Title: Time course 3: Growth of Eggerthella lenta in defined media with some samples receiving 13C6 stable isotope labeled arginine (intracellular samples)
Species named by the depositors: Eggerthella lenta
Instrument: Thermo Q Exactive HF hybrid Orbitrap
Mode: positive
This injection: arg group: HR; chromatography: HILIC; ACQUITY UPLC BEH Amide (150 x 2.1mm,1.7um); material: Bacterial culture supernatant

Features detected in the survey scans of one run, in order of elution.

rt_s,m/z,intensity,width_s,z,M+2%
131,313.9056,3.5e4,4,-,-
131,141.9904,7.5e4,3,-,-
131,132.1148,4.3e4,5,-,-
131,336.3115,4.1e4,10,-,-
133,182.9400,7.0e4,25,-,-
133,308.9994,4.8e4,4,-,-
133,212.1649,4.5e4,5,-,-
133,313.1435,4.0e4,15,-,-
133,89.0710,3.9e4,6,-,-
134,182.9773,2.0e5,4,-,-
134,106.0499,4.6e4,4,-,-
134,182.9937,2.0e5,18,-,-
134,213.2076,1.0e5,10,-,-
134,197.1676,9.8e4,15,-,-
134,214.9772,9.3e4,20,-,-
134,141.9280,8.6e4,40,-,-
134,124.0758,7.5e4,10,-,-
134,407.8236,6.8e4,26,-,-
134,140.9668,6.5e4,16,-,-
134,100.0394,4.0e4,22,-,-
134,246.2428,3.7e4,4,-,-
135,196.1836,8.7e4,18,-,-
135,99.0135,6.5e4,5,-,-
135,141.9880,5.7e4,4,-,-
135,77.9989,5.6e4,51,-,-
135,239.1493,5.5e4,16,-,-
135,97.9724,5.1e4,6,-,-
135,229.1997,4.3e4,3,-,-
135,390.7978,4.1e4,3,-,-
135,196.1803,2.2e5,37,-,-
135,223.0543,5.1e4,19,-,-
135,227.2196,4.1e4,8,-,-
136,244.8669,6.8e4,15,-,-
136,464.7230,5.5e4,15,-,-
136,165.1389,4.0e4,11,-,-
136,314.0142,3.9e4,14,-,-
137,182.9762,1.9e5,18,-,-
137,366.7983,7.0e4,15,-,-
137,141.1024,5.0e4,20,-,-
137,154.1227,4.2e4,5,-,-
137,161.9735,3.7e4,7,-,-
137,93.0403,3.5e4,5,-,-
137,97.9642,3.8e4,6,-,-
138,115.1231,2.3e5,53,-,-
138,214.0349,2.1e5,7,-,-
138,198.1961,9.4e4,21,-,-
138,180.1500,8.7e4,21,-,-
138,141.9484,6.4e4,9,-,-
138,146.9874,5.9e4,22,-,-
138,141.9289,5.8e4,5,-,-
138,98.0137,5.4e4,8,-,-
138,228.0082,5.3e4,12,-,-
138,193.1055,5.0e4,6,-,-
138,164.1071,5.0e4,3,-,-
138,90.5071,4.8e4,19,-,-
138,178.0353,4.7e4,26,-,-
138,104.9590,4.5e4,19,-,-
138,337.1212,3.6e4,11,-,-
138,110.0201,4.5e5,36,-,-
138,214.0672,2.0e5,5,-,-
138,214.0591,9.9e4,8,-,-
138,183.0014,5.8e4,6,-,-
138,196.1876,5.3e4,10,-,-
139,126.1027,8.4e4,5,-,-
139,183.0309,6.9e4,14,-,-
139,141.9901,6.6e4,9,-,-
139,309.8953,5.0e4,23,-,-
139,97.9651,4.4e4,7,-,-
139,122.9641,4.2e4,15,-,-
139,109.0762,4.1e4,14,-,-
139,214.1455,2.9e5,6,1,-
139,214.9715,1.5e5,14,-,-
139,213.2135,1.4e5,4,-,-
139,430.3891,9.7e4,4,-,-
139,215.1050,9.4e4,6,-,-
139,99.9693,6.5e4,9,-,-
139,209.9459,6.2e4,14,-,-
139,133.9271,5.5e4,30,-,-
139,167.0896,5.1e4,44,-,-
139,88.9685,4.1e4,3,-,-
139,343.2119,4.1e4,7,-,-
139,196.9435,3.8e4,3,-,-
140,214.1193,1.1e5,14,-,-
140,182.9978,7.8e4,25,-,-
140,405.8244,6.5e4,29,-,-
140,99.0135,6.3e4,2,-,-
140,196.2059,5.4e4,5,-,-
141,313.3214,1.4e5,5,-,-
141,353.9109,1.3e5,5,-,-
141,312.8843,8.9e4,4,-,-
141,113.0346,5.1e4,3,-,-
141,241.2282,4.5e4,3,-,-
141,394.3527,3.7e4,8,-,-
142,74.0942,1.6e5,16,-,-
142,200.0743,4.9e4,11,-,-
142,213.9737,4.2e4,3,-,-
142,198.1598,4.0e4,15,-,-
143,316.2120,1.4e5,6,-,-
143,237.2324,4.9e4,21,-,-
144,214.0501,5.2e4,4,-,-
